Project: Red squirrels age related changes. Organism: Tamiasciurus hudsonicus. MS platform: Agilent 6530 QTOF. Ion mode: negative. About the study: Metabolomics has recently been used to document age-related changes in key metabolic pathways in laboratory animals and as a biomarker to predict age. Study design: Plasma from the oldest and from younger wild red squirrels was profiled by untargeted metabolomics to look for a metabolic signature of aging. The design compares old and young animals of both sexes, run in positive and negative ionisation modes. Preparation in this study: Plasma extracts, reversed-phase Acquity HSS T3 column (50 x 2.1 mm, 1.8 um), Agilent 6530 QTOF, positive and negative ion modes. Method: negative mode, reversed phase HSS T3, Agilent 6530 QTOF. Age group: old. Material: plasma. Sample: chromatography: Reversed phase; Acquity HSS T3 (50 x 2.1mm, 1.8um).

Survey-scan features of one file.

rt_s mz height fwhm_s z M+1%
1383 473.207 1.8e3 4 - -
1383 830.521 1.8e3 7 - -
1383 641.448 1.7e3 4 - -
1383 390.148 1.6e3 5 - -
1383 681.445 1.4e3 6 - -
1383 389.158 1.2e3 2 - -
1383 704.467 4.7e3 3 - -
1383 705.478 3.9e3 3 1 40
1383 456.195 2.6e3 6 - -
1383 834.549 2.6e3 6 - -
1383 599.502 2.2e3 2 - -
1384 365.224 5.6e3 3 1 24
1384 698.459 4.2e3 3 - -
1384 353.267 2.6e3 5 1 27
1384 716.472 1.8e3 4 - -
1384 505.212 1.5e3 4 - -
1384 426.164 7.4e3 3 1 44
1384 343.241 6.9e3 3 1 22
1384 742.489 6.3e3 3 1 59
1384 653.553 5.7e3 4 1 59
1384 637.517 4.6e3 2 - -
1384 457.193 3.3e3 6 1 43
1384 717.467 3.0e3 4 1 68
1384 433.199 2.8e3 3 - -
1384 470.193 2.3e3 4 - -
1384 707.448 2.0e3 3 - -
1384 778.523 1.6e3 3 - -
1384 484.176 1.4e3 4 - -
1384 686.456 1.4e3 3 - -
1384 495.195 1.4e3 4 - -
1384 773.487 1.3e3 2 - -
1384 756.463 1.2e3 4 - -
1385 480.219 8.0e3 4 1 40
1385 455.197 6.5e3 4 - -
1385 436.192 5.0e3 4 - -
1385 445.176 4.4e3 3 - -
1385 363.251 4.3e3 5 1 25
1385 437.205 3.4e3 4 - -
1385 447.166 3.1e3 4 1 32
1385 395.190 2.9e3 4 1 40
1385 511.225 2.6e3 4 - -
1385 494.199 2.0e3 4 - -
1385 641.547 1.9e3 4 1 42
1385 731.483 1.9e3 3 - -
1385 625.514 1.8e3 4 - -
1385 452.186 1.7e3 11 - -
1385 414.166 1.5e3 8 - -
1385 331.245 1.5e3 4 - -
1385 625.202 1.3e3 5 - -
1385 341.269 1.2e3 6 - -
1385 824.504 1.2e3 7 - -
1385 573.192 1.2e3 4 - -
1385 425.364 1.8e3 7 - -
1385 379.158 1.2e3 19 - -
1386 499.370 2.3e3 4 1 38
1386 397.333 1.8e3 3 - -
1386 463.375 1.6e3 4 - -
1386 669.452 1.6e3 3 - -
1386 822.504 1.5e3 5 - -
1386 832.534 5.4e3 6 1 56
1386 433.330 2.1e3 4 - -
1386 900.540 1.4e3 9 - -
1386 207.925 1.3e3 6 - -
1387 551.361 3.6e3 3 1 44
1387 192.929 2.1e3 9 - -
1387 492.359 1.5e3 8 1 49
1387 357.279 6.2e3 3 1 30
1387 468.218 4.1e3 5 1 37
1387 621.438 2.1e3 4 1 50
1387 425.195 1.3e3 8 - -
1387 194.924 1.3e3 7 - -
1388 217.952 6.5e3 8 1 23
1388 173.925 2.3e3 4 - -
1388 595.289 2.0e3 13 1 44
1388 424.195 1.9e3 10 - -
1388 173.956 1.9e3 4 - -
1388 858.545 3.2e3 6 1 67
1388 953.536 2.0e3 55 - -
1388 610.408 1.9e3 4 1 41
1388 231.931 1.6e3 7 - -
1388 481.328 1.6e3 6 - -
1388 863.568 1.4e3 6 - -
1388 138.895 1.3e3 10 - -
1389 842.554 1.9e3 4 1 53
1389 362.946 1.3e3 6 - -
1390 159.946 1.5e3 7 - -
1390 333.279 6.8e3 4 1 23
1391 173.927 4.1e3 5 - -
1391 129.937 3.3e3 7 - -
1391 119.908 3.0e3 7 - -
1391 165.896 1.8e3 7 - -
1392 119.036 6.5e3 5 - -
1392 163.898 4.0e3 7 - -
1392 499.379 4.0e3 5 1 34
1392 573.452 3.4e3 6 1 23
1392 481.335 2.1e3 5 1 44
1392 587.433 2.1e3 3 - -
1392 571.440 2.0e3 9 - -
1392 439.379 1.3e3 3 - -
1392 132.933 2.3e3 6 - -
1392 729.624 2.1e3 4 - -
1392 706.481 2.0e3 2 - -
1392 393.272 1.6e3 2 - -
1392 629.548 1.4e3 3 - -
1393 470.199 5.5e3 6 - -
1393 601.201 2.8e3 6 1 53
1393 839.473 1.7e3 2 - -
1393 487.298 1.4e3 13 - -
1393 555.211 1.4e3 7 - -
1393 549.196 1.2e3 7 - -
1393 708.463 6.6e3 4 1 59
1393 932.751 6.5e3 4 1 86
1393 398.215 2.4e3 7 - -
1393 793.483 1.5e3 4 1 56
1393 946.732 1.4e3 4 - -
1394 446.190 7.9e3 4 1 39
1394 895.773 5.6e3 3 1 64
1394 460.170 5.4e3 4 1 35
1394 440.157 4.1e3 3 1 41
1394 567.536 4.1e3 3 1 52
1394 428.189 4.1e3 4 - -
1394 411.136 4.0e3 5 - -
1394 957.740 3.6e3 3 1 56
1394 684.458 3.4e3 4 1 65
1394 409.137 3.2e3 4 - -
1394 411.201 2.6e3 3 - -
1394 423.225 2.6e3 12 - -
1394 688.453 2.3e3 3 - -
1394 381.194 2.2e3 4 - -
1394 441.256 1.9e3 6 - -
1394 740.519 1.7e3 16 1 64
1394 689.450 1.7e3 3 - -
1394 414.217 1.6e3 2 - -
1394 191.861 1.5e3 2 - -
1394 690.451 1.5e3 5 - -
1394 698.464 1.4e3 3 - -
1394 450.182 1.3e3 3 - -
1394 816.461 1.3e3 2 - -
1394 907.728 7.9e3 3 1 57
1394 666.455 6.2e3 3 1 65
1394 669.462 5.4e3 5 1 44
1394 725.492 4.4e3 4 1 50
1394 659.439 3.9e3 4 1 43
1394 963.756 3.7e3 3 1 62
1394 647.477 3.1e3 3 - -
1394 719.471 3.0e3 4 1 46
1394 648.471 2.9e3 3 - -
1394 889.754 2.7e3 3 1 59
1394 399.196 2.4e3 4 - -
1394 418.161 2.3e3 3 - -
1394 715.467 2.2e3 3 1 43
1394 437.198 2.2e3 4 - -
1394 477.197 2.1e3 5 1 31
1394 649.472 2.0e3 3 - -
1394 153.869 1.7e3 3 - -
1394 975.712 1.6e3 3 - -
1394 463.324 1.6e3 4 1 37
1394 193.857 1.5e3 3 - -
1394 382.191 1.4e3 3 - -
1394 718.452 1.4e3 4 - -
1394 406.163 1.3e3 4 - -
1394 780.528 1.3e3 6 - -
1395 471.197 2.3e3 5 - -
1395 400.181 2.2e3 4 - -
1395 778.519 1.3e3 3 - -
1395 487.228 3.5e3 5 - -
1395 787.465 1.2e3 4 - -
1396 818.554 3.0e3 3 1 54
1396 481.209 2.9e3 6 - -
1396 593.362 2.2e3 3 - -
1396 603.395 1.6e3 3 - -
1396 954.542 1.2e3 28 - -
1397 384.934 1.4e3 3 - -
1398 132.938 3.0e3 20 - -
1398 131.047 1.9e3 20 - -
1398 428.181 6.3e3 4 1 39
1398 439.224 2.3e3 3 - -
1398 590.455 2.3e3 3 1 42
1398 367.238 2.1e3 2 - -
1398 536.373 1.9e3 4 - -
1398 685.478 1.3e3 4 - -
1398 159.946 1.3e3 3 - -
1399 377.267 7.6e3 3 1 25
1399 438.208 5.9e3 3 - -
1399 624.426 4.6e3 4 1 37
1399 445.254 3.1e3 3 - -
1399 359.296 2.8e3 3 1 26
1399 345.256 2.4e3 4 1 21
1399 513.242 1.9e3 4 - -
1399 355.286 1.8e3 3 - -
1399 746.516 1.7e3 3 1 72
1399 437.153 1.7e3 3 - -
1399 721.498 1.4e3 3 1 56
1399 702.489 1.2e3 2 - -
1399 457.214 6.5e3 3 1 29
1399 311.292 5.6e3 3 1 17
1399 447.182 3.0e3 3 - -
1399 496.214 2.2e3 4 1 49
1399 472.205 1.6e3 4 1 34
1399 627.222 1.5e3 3 - -
